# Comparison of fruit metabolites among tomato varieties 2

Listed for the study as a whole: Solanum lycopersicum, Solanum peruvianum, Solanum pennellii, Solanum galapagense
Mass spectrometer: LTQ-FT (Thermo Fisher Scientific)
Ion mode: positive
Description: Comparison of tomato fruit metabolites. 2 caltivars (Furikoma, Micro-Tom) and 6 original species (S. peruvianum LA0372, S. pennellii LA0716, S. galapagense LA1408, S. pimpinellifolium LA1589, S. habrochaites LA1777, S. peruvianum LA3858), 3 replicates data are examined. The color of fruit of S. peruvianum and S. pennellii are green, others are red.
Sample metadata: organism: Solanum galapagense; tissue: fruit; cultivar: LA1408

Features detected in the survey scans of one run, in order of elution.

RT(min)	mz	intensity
55.03	540.956	2.1e4
55.03	1495.774	1.7e4
55.03	553.252	9.7e3
55.03	810.952	9.5e3
55.03	570.314	5.2e3
55.06	540.604	4.1e4
55.06	311.995	3.7e4
55.06	415.450	2.6e4
55.06	539.617	1.7e4
55.06	810.970	5.2e3
55.09	376.042	5.6e4
55.09	553.264	5.3e4
55.09	810.436	3.3e4
55.09	609.242	1.7e4
55.09	540.629	1.1e4
55.09	810.344	1.1e4
55.14	311.002	5.4e4
55.14	1080.558	1.5e4
55.14	625.278	1.2e4
55.14	309.001	8.8e3
55.16	1114.563	2.4e4
55.16	312.999	1.9e4
55.16	553.931	1.9e4
55.19	313.992	1.9e4
55.21	1103.711	1.4e4
55.24	265.954	4.7e4
55.26	311.999	1.2e4
55.31	310.009	4.0e3
55.39	1140.679	7.7e3
55.39	1080.900	5.9e3
55.39	810.846	3.8e3
55.44	535.274	7.0e3
55.49	812.425	2.6e4
55.49	1360.761	7.4e3
55.49	309.987	4.9e3
55.49	610.316	4.6e3
55.54	810.771	3.9e3
55.57	810.380	4.6e4
55.57	1361.267	1.5e4
55.57	1119.736	1.2e4
55.57	235.134	2.8e3
55.59	312.999	1.9e4
55.59	313.993	1.6e4
55.59	1140.663	1.0e4
55.59	641.273	7.3e3
55.67	267.948	6.4e3
55.70	570.829	2.0e4
55.72	810.899	8.0e4
55.72	378.036	7.2e4
55.72	267.951	7.0e4
55.72	265.954	6.6e4
55.72	553.264	4.7e4
55.72	811.401	3.5e4
55.72	269.948	2.0e4
55.72	553.932	1.7e4
55.72	1102.665	1.0e4
55.72	540.935	6.6e3
55.75	810.436	2.7e4
55.75	1217.570	2.1e4
55.75	1361.773	1.0e4
55.75	810.346	7.6e3
55.77	265.955	4.2e4
55.83	553.587	7.8e3
55.85	311.002	5.6e4
55.85	309.004	5.1e4
55.85	810.380	4.2e4
55.85	266.958	6.3e3
55.85	811.454	6.2e3
55.95	610.245	5.8e3
55.95	308.978	4.3e3
55.98	267.951	5.5e4
55.98	821.410	8.2e3
56.03	309.005	6.0e4
56.03	1361.270	1.6e4
56.03	553.931	1.5e4
56.03	1361.759	9.1e3
56.03	553.253	8.9e3
56.03	1125.697	7.5e3
56.03	810.845	6.4e3
56.03	1217.507	6.4e3
56.08	818.396	6.9e3
56.16	810.466	6.2e3
56.19	610.245	4.3e3
56.21	307.999	9.6e4
56.21	553.587	6.1e3
56.24	267.952	5.6e4
56.24	376.034	7.7e3
56.26	1102.666	5.8e3
56.34	267.951	5.9e4
56.34	810.346	8.5e3
56.34	307.991	5.7e3
56.34	1124.647	5.3e3
56.36	553.935	1.2e4
56.39	313.993	1.6e4
56.39	821.411	8.3e3
56.47	380.034	1.7e4
56.49	309.995	8.7e4
56.49	236.184	3.9e4
56.49	1219.581	7.7e3
56.49	570.317	6.4e3
56.54	266.958	5.0e3
56.57	309.005	7.0e4
56.57	810.970	5.4e3
56.62	1125.695	9.1e3
56.64	313.992	1.1e4
56.69	1495.777	7.4e3
56.80	236.185	3.0e4
56.80	1218.562	2.0e4
